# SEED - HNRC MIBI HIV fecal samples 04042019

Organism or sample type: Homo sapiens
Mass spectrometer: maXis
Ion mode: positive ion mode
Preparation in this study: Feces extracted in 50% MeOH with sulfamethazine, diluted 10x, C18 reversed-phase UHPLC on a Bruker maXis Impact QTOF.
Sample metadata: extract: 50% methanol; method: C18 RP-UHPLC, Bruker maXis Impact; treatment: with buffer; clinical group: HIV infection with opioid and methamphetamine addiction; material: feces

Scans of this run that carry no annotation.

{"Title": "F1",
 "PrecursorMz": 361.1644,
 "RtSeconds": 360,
 "moz": [70.9958,91.0551,98.0063,99.0090,117.0703,120.0808,129.0704,140.0533,141.0565,142.0495,171.0953,197.0749,198.0779,250.1596,251.1635,268.1490,347.1596],
 "I": [0.03,0.03,0.47,0.02,0.06,0.05,0.02,1.00,0.09,0.04,0.18,0.37,0.04,0.22,0.04,0.10,0.02]}

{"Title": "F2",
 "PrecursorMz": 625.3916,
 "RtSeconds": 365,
 "moz": [393.9697,455.9885,475.9947,477.9931,540.0063,541.0112,558.0168,622.0288,623.0317,625.3921],
 "I": [0.03,0.02,0.03,0.05,0.12,0.03,0.05,1.00,0.27,0.65]}

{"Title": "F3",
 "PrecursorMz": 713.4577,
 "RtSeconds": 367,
 "moz": [713.4586],
 "I": [1.00]}

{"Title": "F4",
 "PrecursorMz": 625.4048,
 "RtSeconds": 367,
 "moz": [393.9797,455.9971,476.0041,477.9995,540.0167,541.0187,558.0254,622.0410,623.0433,625.4049],
 "I": [0.02,0.01,0.01,0.03,0.07,0.01,0.02,0.58,0.15,1.00]}

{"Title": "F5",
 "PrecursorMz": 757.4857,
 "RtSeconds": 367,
 "moz": [133.0889,757.4859],
 "I": [0.01,1.00]}

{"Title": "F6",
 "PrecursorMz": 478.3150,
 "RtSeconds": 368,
 "moz": [87.0499,89.0659,102.0744,133.0945,144.0870,147.0897,173.1077,177.1240,191.1191,199.1062,243.1356,259.2227,261.1476,305.1773,349.2054,377.2196,393.2357,394.2402,407.2311,421.2475,437.2635,438.2683,451.2596,465.2774,475.3046,475.8067,476.3091,478.3130],
 "I": [0.02,0.12,0.02,0.13,0.02,0.10,0.03,0.06,0.04,0.03,0.02,0.02,0.03,0.07,0.06,0.02,0.08,0.02,0.02,0.03,0.08,0.02,0.05,0.04,0.07,0.06,0.02,1.00]}

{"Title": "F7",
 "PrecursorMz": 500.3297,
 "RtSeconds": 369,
 "moz": [87.0501,89.0659,102.0744,124.0885,133.0946,144.0868,147.0899,166.1015,173.1076,177.1236,191.1189,259.2227,261.1483,305.1773,349.2066,393.2348,437.2636,438.2667,451.2593,465.2768,481.2921,482.2971,495.2874,496.2901,497.3178,497.8222,498.3224,500.3275],
 "I": [0.02,0.10,0.02,0.01,0.13,0.03,0.07,0.01,0.02,0.06,0.03,0.02,0.02,0.04,0.05,0.05,0.08,0.02,0.03,0.02,0.06,0.02,0.05,0.02,0.05,0.04,0.02,1.00]}

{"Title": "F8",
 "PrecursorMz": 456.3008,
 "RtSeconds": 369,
 "moz": [87.0501,89.0659,102.0741,119.0932,121.0729,124.0886,133.0945,147.0903,173.1075,177.1239,191.1195,192.1217,199.1061,233.0856,259.2216,261.1478,277.1145,305.1775,349.2057,377.2166,393.2348,407.2317,421.2474,437.2634,451.2583,453.2902,453.7908,456.2985],
 "I": [0.04,0.25,0.05,0.04,0.04,0.04,0.29,0.32,0.09,0.10,0.11,0.04,0.04,0.06,0.05,0.05,0.04,0.10,0.09,0.03,0.13,0.04,0.04,0.07,0.08,0.14,0.12,1.00]}

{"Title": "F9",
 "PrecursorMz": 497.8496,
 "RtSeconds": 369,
 "moz": [73.0338,87.0500,89.0658,102.0747,121.0732,124.0891,133.0947,144.0862,147.0903,149.1057,166.1012,173.1078,177.1237,191.1195,221.1523,233.0858,259.2231,261.1486,305.1763,349.2057,393.2344,437.2633,451.2607,465.2745,481.2925,482.2966,495.2895,496.2924],
 "I": [0.06,0.11,0.76,0.13,0.09,0.11,1.00,0.14,0.52,0.06,0.07,0.14,0.39,0.25,0.07,0.07,0.11,0.08,0.20,0.24,0.25,0.31,0.14,0.10,0.34,0.09,0.24,0.08]}

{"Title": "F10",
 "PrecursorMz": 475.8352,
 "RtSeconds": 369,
 "moz": [73.0334,87.0499,89.0658,102.0749,124.0889,133.0948,144.0869,147.0903,152.1302,173.1072,177.1238,191.1193,199.1077,233.0855,235.1489,259.2226,261.1491,277.1150,305.1774,349.2067,377.2162,393.2343,407.2309,421.2461,437.2641,438.2683,451.2598,465.2772],
 "I": [0.07,0.12,1.00,0.15,0.10,0.95,0.07,0.82,0.08,0.17,0.36,0.33,0.08,0.10,0.08,0.13,0.14,0.10,0.23,0.24,0.07,0.31,0.10,0.09,0.47,0.10,0.21,0.08]}

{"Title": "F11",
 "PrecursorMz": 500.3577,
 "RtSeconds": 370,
 "moz": [87.0510,89.0668,102.0753,124.0901,133.0961,134.0993,144.0878,147.0918,166.1025,173.1091,177.1258,191.1208,199.1094,233.0874,259.2262,305.1804,349.2104,393.2388,421.2523,437.2690,438.2729,451.2638,465.2832,481.2982,482.3025,495.2941,497.3236,497.8249],
 "I": [0.12,0.88,0.15,0.13,1.00,0.09,0.13,0.54,0.09,0.18,0.42,0.29,0.09,0.08,0.13,0.20,0.25,0.30,0.10,0.43,0.11,0.18,0.13,0.43,0.11,0.26,0.26,0.25]}

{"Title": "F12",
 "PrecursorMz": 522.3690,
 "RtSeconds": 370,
 "moz": [80.0611,87.0510,89.0669,102.0756,124.0904,133.0964,134.0997,144.0879,147.0916,166.1028,173.1095,177.1257,191.1215,199.1099,221.1551,259.2263,305.1806,349.2096,393.2395,407.2342,437.2694,451.2636,481.2980,482.3018,495.2938,519.3386,519.8412,520.3395],
 "I": [0.08,0.12,0.71,0.17,0.16,1.00,0.08,0.23,0.41,0.12,0.10,0.45,0.19,0.09,0.12,0.12,0.16,0.25,0.27,0.08,0.39,0.14,0.46,0.12,0.24,0.32,0.25,0.10]}

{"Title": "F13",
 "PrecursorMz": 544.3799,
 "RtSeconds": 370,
 "moz": [87.0511,89.0668,102.0756,124.0898,133.0962,134.0993,144.0878,147.0920,166.1033,177.1256,188.1184,191.1208,221.1547,259.2249,305.1792,349.2100,393.2407,437.2690,451.2640,481.2977,482.3002,495.2954,525.3282,526.3317,539.3243,541.3524,541.8564,542.3567],
 "I": [0.12,0.63,0.18,0.14,1.00,0.09,0.28,0.30,0.17,0.45,0.08,0.11,0.11,0.13,0.09,0.18,0.26,0.31,0.10,0.43,0.13,0.17,0.47,0.11,0.26,0.28,0.23,0.12]}

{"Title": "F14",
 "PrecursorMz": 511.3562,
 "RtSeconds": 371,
 "moz": [87.0521,89.0667,102.0750,124.0907,133.0962,134.0995,144.0886,147.0915,166.1038,173.1107,177.1259,191.1216,199.1110,221.1556,233.0868,259.2255,261.1495,305.1820,349.2100,393.2398,437.2682,438.2688,451.2656,478.3216,481.2990,482.3023,495.2933,509.3410],
 "I": [0.07,0.68,0.06,0.09,1.00,0.10,0.20,0.39,0.12,0.09,0.45,0.16,0.06,0.15,0.09,0.10,0.12,0.19,0.30,0.31,0.45,0.10,0.07,0.08,0.66,0.16,0.23,0.06]}

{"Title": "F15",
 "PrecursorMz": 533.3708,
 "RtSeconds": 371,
 "moz": [87.0511,89.0667,102.0760,124.0905,133.0959,134.0991,144.0878,147.0919,166.1029,173.1102,177.1257,178.1295,191.1210,221.1549,259.2283,305.1807,349.2085,393.2401,437.2685,438.2733,451.2630,481.2979,482.3027,495.2949,500.3355,508.3179,525.3276,526.3323],
 "I": [0.08,0.84,0.10,0.08,1.00,0.09,0.29,0.28,0.19,0.13,0.53,0.08,0.11,0.19,0.08,0.19,0.27,0.34,0.34,0.08,0.08,0.47,0.11,0.15,0.12,0.09,0.64,0.14]}

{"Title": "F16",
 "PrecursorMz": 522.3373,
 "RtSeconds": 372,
 "moz": [87.0493,89.0646,102.0732,124.0871,133.0928,144.0848,147.0882,166.0995,177.1213,184.0838,191.1172,199.1068,243.1340,259.2194,305.1736,349.2006,393.2300,421.2417,437.2581,451.2544,465.2676,481.2869,482.2893,495.2829,496.2855,519.3251,519.8273,522.3352],
 "I": [0.01,0.08,0.01,0.01,0.11,0.03,0.04,0.02,0.04,0.02,0.02,0.01,0.01,0.01,0.02,0.03,0.04,0.01,0.04,0.02,0.01,0.06,0.01,0.03,0.01,0.03,0.02,1.00]}

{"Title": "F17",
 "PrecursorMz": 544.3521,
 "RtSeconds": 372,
 "moz": [87.0488,89.0647,102.0731,133.0929,144.0841,147.0882,166.0992,173.1049,177.1212,188.1122,221.1499,259.2198,349.2012,393.2288,437.2584,438.2611,451.2549,481.2866,482.2892,495.2812,525.3145,526.3174,539.3088,540.3115,541.3389,541.8411,542.3428,544.3491],
 "I": [0.01,0.05,0.01,0.08,0.03,0.02,0.02,0.01,0.03,0.01,0.01,0.01,0.02,0.02,0.03,0.01,0.01,0.05,0.01,0.02,0.04,0.02,0.02,0.01,0.03,0.02,0.02,1.00]}

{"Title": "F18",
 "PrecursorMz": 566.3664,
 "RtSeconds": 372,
 "moz": [89.0651,102.0720,133.0928,144.0846,147.0889,166.0981,177.1216,188.1120,191.1167,221.1512,259.2209,294.2198,295.2223,305.1742,349.2028,393.2284,437.2587,451.2576,481.2879,482.2890,495.2831,525.3152,526.3207,539.3132,563.3582,563.8535,564.3598,566.3639],
 "I": [0.05,0.01,0.07,0.03,0.02,0.02,0.04,0.01,0.01,0.01,0.01,0.06,0.01,0.01,0.02,0.02,0.03,0.01,0.03,0.01,0.01,0.04,0.01,0.02,0.03,0.01,0.01,1.00]}

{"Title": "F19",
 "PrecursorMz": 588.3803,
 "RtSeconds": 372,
 "moz": [80.0598,89.0642,124.0870,133.0934,144.0848,147.0874,166.0986,177.1214,188.1140,221.1501,259.2166,316.2033,317.2063,349.2025,393.2321,437.2589,481.2874,495.2816,525.3134,526.3201,539.3100,544.8508,569.3417,570.3452,583.3353,585.3700,585.8714,588.3779],
 "I": [0.01,0.05,0.01,0.08,0.04,0.01,0.02,0.05,0.01,0.02,0.01,0.08,0.01,0.02,0.02,0.03,0.04,0.01,0.04,0.01,0.01,0.01,0.04,0.01,0.02,0.03,0.02,1.00]}

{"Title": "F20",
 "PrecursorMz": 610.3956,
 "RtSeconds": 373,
 "moz": [87.0486,89.0648,102.0719,124.0878,133.0929,144.0843,147.0882,166.0990,177.1210,210.1279,221.1497,259.2180,316.2013,317.2072,349.1990,393.2307,437.2614,481.2862,525.3141,526.3171,539.3109,566.8721,569.3437,570.3483,583.3398,607.3857,607.8852,610.3923],
 "I": [0.01,0.05,0.01,0.01,0.08,0.04,0.01,0.02,0.05,0.01,0.01,0.01,0.05,0.01,0.01,0.02,0.03,0.03,0.04,0.01,0.01,0.01,0.04,0.01,0.01,0.03,0.02,1.00]}

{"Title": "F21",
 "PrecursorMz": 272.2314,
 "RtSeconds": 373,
 "moz": [67.0580,71.0882,81.0732,83.0889,85.1043,90.0582,91.0607,95.0888,109.1048,123.1210,183.1806],
 "I": [0.03,0.05,0.08,0.02,0.06,1.00,0.02,0.25,0.10,0.03,0.03]}

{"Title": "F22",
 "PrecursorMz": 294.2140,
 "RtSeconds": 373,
 "moz": [82.0000,83.0877,90.0577,112.0411,129.0292,223.1453,224.1461,226.2637,241.1590,242.1572,260.1683,266.1890,267.1898,284.1684,284.1970,285.1983,286.2027,294.2133],
 "I": [0.03,0.04,0.03,0.27,0.05,0.04,0.08,0.06,0.05,0.04,0.03,0.05,0.08,0.03,0.08,0.06,0.04,1.00]}

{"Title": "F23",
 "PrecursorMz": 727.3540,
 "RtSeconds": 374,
 "moz": [89.0625,133.0909,165.0971,177.1180,233.1978,277.2265,313.2845,607.4016,625.4127,626.4183,627.4199,647.4542,727.3542],
 "I": [0.01,0.02,0.01,0.01,0.01,0.02,0.01,0.01,0.02,0.02,0.03,0.01,1.00]}

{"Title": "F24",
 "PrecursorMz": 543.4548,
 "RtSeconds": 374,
 "moz": [90.0583,91.0613,95.0889,109.1051,183.1807,254.2202,272.2313,273.2348],
 "I": [0.87,0.03,0.03,0.04,0.14,0.02,1.00,0.18]}

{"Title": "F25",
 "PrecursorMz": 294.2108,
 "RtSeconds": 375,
 "moz": [81.9981,98.9659,112.0403,222.1281,223.1442,224.1407,226.1620,241.1491,266.1848,267.1844,270.1779,276.2025,284.1932,285.1990,294.2103],
 "I": [0.03,0.03,0.34,0.03,0.02,0.04,0.03,0.04,0.10,0.06,0.03,0.04,0.07,0.08,1.00]}

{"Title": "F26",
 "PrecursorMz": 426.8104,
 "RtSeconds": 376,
 "moz": [90.0566,95.0877,109.1025,183.1777,223.1411,225.1549,241.1523,242.1537,243.1669,259.1629,266.1837,267.1868,272.2265,273.2290,284.1949,285.1983,302.2060,303.2072,310.1739,311.1779,312.1811,328.1852,329.1887,330.1874,337.2233,346.1956,381.2103,399.2221],
 "I": [0.38,0.04,0.03,0.06,0.19,0.05,0.18,0.03,0.04,0.11,0.79,0.14,0.07,0.02,0.77,0.14,0.31,0.02,1.00,0.12,0.03,0.59,0.12,0.03,0.03,0.06,0.03,0.11]}

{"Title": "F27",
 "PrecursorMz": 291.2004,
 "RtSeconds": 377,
 "moz": [81.9975,90.0545,95.0866,97.9920,112.0381,128.0045,142.9893,146.0150,164.0235,212.0654,217.0509,223.1397,224.1444,225.1553,239.1413,241.1524,243.1663,254.2177,259.1625,261.1797,264.1285,266.1826,267.1872,270.1775,282.1828,284.1571,284.1948,285.1998],
 "I": [0.12,0.04,0.07,0.04,0.10,0.13,0.10,0.06,0.06,0.04,0.10,0.36,0.06,0.12,0.04,0.34,0.08,0.07,0.14,0.04,0.06,1.00,0.17,0.05,0.09,0.05,0.71,0.15]}

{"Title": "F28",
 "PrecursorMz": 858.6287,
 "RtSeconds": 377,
 "moz": [316.1915,317.1948,757.4821,758.4857],
 "I": [1.00,0.17,0.02,0.06]}

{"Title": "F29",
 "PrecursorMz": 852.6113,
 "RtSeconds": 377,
 "moz": [254.2157,272.2284,310.1754,311.1314,311.1781,316.1916,328.1858,399.2234,493.4158,537.4023,581.3931,582.3964,583.3994,752.5262,753.5282,757.4822,758.4863,759.4902],
 "I": [0.02,0.02,0.14,0.07,0.03,1.00,0.14,0.08,0.03,0.05,0.73,0.29,0.05,0.10,0.04,0.90,0.35,0.06]}

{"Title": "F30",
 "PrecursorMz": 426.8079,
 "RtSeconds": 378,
 "moz": [90.0561,109.1044,126.0234,136.9247,183.1745,223.1380,224.1432,225.1573,241.1518,242.1560,243.1657,254.2136,259.1634,264.1657,266.1831,267.1882,272.2246,284.1939,285.1948,302.2037,303.2047,310.1727,311.1767,314.1602,328.1828,329.1867,346.1940,399.2243],
 "I": [0.38,0.05,0.04,0.03,0.04,0.14,0.04,0.06,0.17,0.03,0.05,0.03,0.09,0.05,1.00,0.15,0.09,0.69,0.13,0.30,0.06,0.84,0.16,0.03,0.67,0.17,0.03,0.13]}

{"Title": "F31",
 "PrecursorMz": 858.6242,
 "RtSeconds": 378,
 "moz": [316.1898,317.1928,318.1953,587.4064,757.4773,758.4827,759.4838],
 "I": [1.00,0.17,0.02,0.02,0.03,0.08,0.03]}

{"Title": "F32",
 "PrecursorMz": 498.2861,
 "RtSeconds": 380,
 "moz": [88.0403,95.0863,98.9878,106.0519,133.0873,155.0122,165.0949,173.0226,239.2410,257.2487,313.2769,314.2790,316.1886,326.2740,327.2722,328.1832,393.2442,437.2116,456.2728,456.7727,457.2676,457.7778],
 "I": [0.04,0.02,0.06,0.02,0.03,0.16,0.03,0.07,0.04,0.02,1.00,0.23,0.03,0.09,0.02,0.02,0.05,0.02,0.28,0.10,0.03,0.02]}

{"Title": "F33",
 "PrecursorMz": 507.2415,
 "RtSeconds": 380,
 "moz": [133.0869,311.1290,316.1888,337.2805,456.2737,456.7756,457.2738,457.7776,491.3035,504.2341,505.3549,507.2398],
 "I": [0.04,0.02,0.03,0.03,1.00,0.59,0.18,0.03,0.03,0.07,0.03,0.51]}

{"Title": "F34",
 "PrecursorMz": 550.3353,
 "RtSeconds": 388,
 "moz": [133.0879,500.2934,500.7965,548.3283,550.3357],
 "I": [0.02,0.03,0.01,0.01,1.00]}

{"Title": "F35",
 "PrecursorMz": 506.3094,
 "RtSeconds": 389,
 "moz": [121.0658,128.9549,195.0036,311.1306,313.2757,504.8043,506.3101],
 "I": [0.04,0.06,0.13,0.03,0.04,0.04,1.00]}

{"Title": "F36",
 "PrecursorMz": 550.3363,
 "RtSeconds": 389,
 "moz": [294.8893,500.2908,550.3344],
 "I": [0.03,0.04,1.00]}

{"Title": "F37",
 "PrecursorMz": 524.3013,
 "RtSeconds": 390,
 "moz": [83.0867,155.0126,173.0199,339.2894,340.2930,352.2826,478.2809,478.7866,521.3032,522.3128],
 "I": [0.11,0.40,0.21,1.00,0.31,0.16,0.14,0.16,0.11,0.48]}

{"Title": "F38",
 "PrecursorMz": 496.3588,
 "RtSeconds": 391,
 "moz": [86.0993,89.0623,104.1106,121.0694,125.0044,133.0905,144.0824,147.0867,184.0802,185.0842,199.1019,221.1454,233.1980,258.1172,277.2292,313.2833,314.2860,363.1897,407.2213,451.2446,478.3430,493.3304,494.3355,496.3575],
 "I": [0.03,0.03,0.17,0.06,0.06,0.08,0.03,0.04,1.00,0.06,0.02,0.02,0.05,0.04,0.04,0.06,0.02,0.02,0.05,0.04,0.04,0.16,0.06,0.11]}

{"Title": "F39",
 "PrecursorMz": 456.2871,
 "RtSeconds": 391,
 "moz": [102.0708,121.0691,133.0913,144.0818,147.0857,165.0969,166.1006,177.1186,233.1977,243.1292,271.1609,277.2265,282.2903,287.1571,313.2871,314.2885,331.1880,363.1899,375.2114,407.2184,451.2461,453.2768,453.7781,454.2770,456.2852],
 "I": [0.02,0.06,0.06,0.02,0.02,0.03,0.02,0.03,0.03,0.02,0.02,0.02,0.02,0.02,0.07,0.02,0.02,0.03,0.02,0.04,0.03,0.06,0.06,0.02,1.00]}

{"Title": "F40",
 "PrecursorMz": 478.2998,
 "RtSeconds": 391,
 "moz": [89.0633,102.0704,121.0694,133.0907,144.0817,147.0859,165.0962,177.1191,233.1992,234.2027,243.1283,277.2275,287.1585,308.3081,331.1869,339.3015,340.3078,363.1916,375.2086,407.2174,419.2375,422.2336,451.2458,452.2528,475.2902,475.7916,476.2946,478.2988],
 "I": [0.05,0.01,0.07,0.05,0.01,0.03,0.04,0.03,0.06,0.01,0.01,0.02,0.01,0.01,0.02,0.07,0.01,0.02,0.01,0.04,0.01,0.01,0.05,0.01,0.08,0.07,0.04,1.00]}

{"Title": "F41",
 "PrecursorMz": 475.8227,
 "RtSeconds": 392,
 "moz": [89.0632,93.0732,102.0713,121.0694,133.0906,135.0858,144.0836,147.0857,163.1188,165.0974,177.1188,199.1034,233.1989,243.1272,271.1604,277.2261,287.1586,339.2999,363.1891,375.2111,407.2182,408.2216,422.2327,451.2458],
 "I": [0.58,0.11,0.12,1.00,0.81,0.13,0.14,0.35,0.10,0.22,0.35,0.11,0.68,0.13,0.12,0.33,0.11,0.20,0.12,0.11,0.38,0.13,0.11,0.45]}

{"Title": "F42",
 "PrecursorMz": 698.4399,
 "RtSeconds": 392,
 "moz": [89.0635,102.0723,121.0695,124.0852,133.0909,144.0821,147.0862,165.0982,166.0963,177.1196,188.1096,210.1239,221.1477,232.1386,233.1987,234.2030,277.2268,278.2297,363.1918,407.2196,451.2463,495.2749,654.4141,654.9113,695.4283,695.9315,696.4379,698.4382],
 "I": [0.06,0.02,0.03,0.02,0.11,0.03,0.02,0.02,0.03,0.06,0.02,0.01,0.02,0.01,0.07,0.01,0.06,0.01,0.02,0.03,0.03,0.02,0.02,0.02,0.03,0.04,0.01,1.00]}

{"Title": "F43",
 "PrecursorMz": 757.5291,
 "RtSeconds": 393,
 "moz": [409.2668,754.5773,757.5292],
 "I": [0.01,0.01,1.00]}

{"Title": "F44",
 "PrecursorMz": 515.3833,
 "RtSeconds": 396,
 "moz": [87.0487,89.0645,91.0593,93.0749,119.0553,119.0914,121.0710,122.0747,133.0928,134.0963,135.0878,135.1237,147.0880,148.0916,149.1039,150.0751,159.1250,163.1201,165.0995,166.1031,177.1232,209.1277,233.2020,234.2055,259.2189,277.2303,278.2339,403.2526],
 "I": [0.03,0.41,0.03,0.05,0.05,0.04,0.66,0.06,0.46,0.04,0.06,0.03,0.32,0.04,0.10,0.03,0.04,0.06,0.43,0.06,0.13,0.11,1.00,0.19,0.03,0.61,0.14,0.06]}

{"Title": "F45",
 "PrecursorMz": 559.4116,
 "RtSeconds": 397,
 "moz": [87.0488,89.0645,93.0749,119.0550,119.0916,121.0710,122.0745,133.0928,134.0961,135.0878,147.0880,148.0912,149.1037,159.1250,163.1204,165.0994,166.1029,177.1222,191.1165,209.1278,221.1495,233.2019,234.2054,259.2184,277.2303,278.2340,321.2587,447.2810],
 "I": [0.04,0.41,0.03,0.03,0.03,0.48,0.05,0.57,0.04,0.05,0.30,0.03,0.11,0.03,0.06,0.40,0.05,0.17,0.04,0.11,0.03,1.00,0.19,0.05,0.80,0.16,0.04,0.05]}

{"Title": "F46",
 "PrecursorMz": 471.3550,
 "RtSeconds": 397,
 "moz": [89.0646,91.0592,93.0750,118.0836,119.0553,119.0915,121.0710,122.0746,133.0929,134.0967,135.0875,135.1237,147.0881,148.0911,149.1038,150.0755,159.1247,163.1199,165.0993,166.1031,177.1238,209.1280,233.2019,234.2056,271.1676,277.2303,278.2335,359.2237],
 "I": [0.39,0.04,0.07,0.03,0.05,0.05,0.94,0.09,0.40,0.03,0.06,0.03,0.34,0.05,0.11,0.05,0.04,0.06,0.57,0.06,0.11,0.14,1.00,0.18,0.03,0.55,0.12,0.11]}

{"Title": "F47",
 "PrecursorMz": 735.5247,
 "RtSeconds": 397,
 "moz": [87.0488,89.0646,121.0711,131.0769,133.0927,134.0961,147.0881,149.1035,163.1199,165.0994,167.1148,175.1058,177.1214,191.1165,193.1321,209.1279,211.1436,221.1494,233.2021,234.2057,235.1447,259.2189,275.2508,277.2303,278.2340,303.2472,321.2586,735.5247],
 "I": [0.09,0.46,0.21,0.09,0.90,0.07,0.22,0.10,0.05,0.25,0.05,0.10,0.38,0.08,0.05,0.09,0.05,0.08,0.81,0.14,0.04,0.11,0.05,1.00,0.21,0.05,0.11,0.05]}

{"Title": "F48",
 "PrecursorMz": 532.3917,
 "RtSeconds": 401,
 "moz": [89.0615,121.0667,122.0704,133.0881,134.0918,147.0829,149.0986,163.1142,165.0938,166.0971,177.1155,191.1093,209.1203,221.1421,233.1938,234.1972,259.2096,277.2205,278.2242,299.1755,315.1845,321.2462,359.2120,403.2384,404.2413,515.3655,516.3676,532.3920],
 "I": [0.46,0.56,0.05,0.77,0.06,0.26,0.10,0.07,0.62,0.07,0.32,0.05,0.25,0.05,0.94,0.19,0.06,1.00,0.20,0.05,0.06,0.11,0.06,0.40,0.10,0.29,0.09,0.06]}

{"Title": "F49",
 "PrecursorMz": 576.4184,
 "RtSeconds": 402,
 "moz": [89.0614,121.0668,131.0722,133.0879,134.0914,147.0830,149.0987,163.1143,165.0938,166.0969,177.1153,191.1093,209.1203,221.1419,233.1936,234.1971,259.2099,277.2206,278.2241,321.1879,321.2470,359.2112,403.2393,447.2648,448.2682,559.3912,560.3942,576.4195],
 "I": [0.40,0.36,0.04,0.81,0.06,0.23,0.09,0.06,0.43,0.05,0.36,0.05,0.19,0.08,0.79,0.14,0.07,1.00,0.21,0.05,0.13,0.04,0.04,0.27,0.07,0.33,0.12,0.15]}

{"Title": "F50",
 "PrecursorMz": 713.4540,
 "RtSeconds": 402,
 "moz": [713.4545],
 "I": [1.00]}

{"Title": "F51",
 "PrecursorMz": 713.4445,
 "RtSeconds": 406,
 "moz": [133.0867,713.4442],
 "I": [0.01,1.00]}
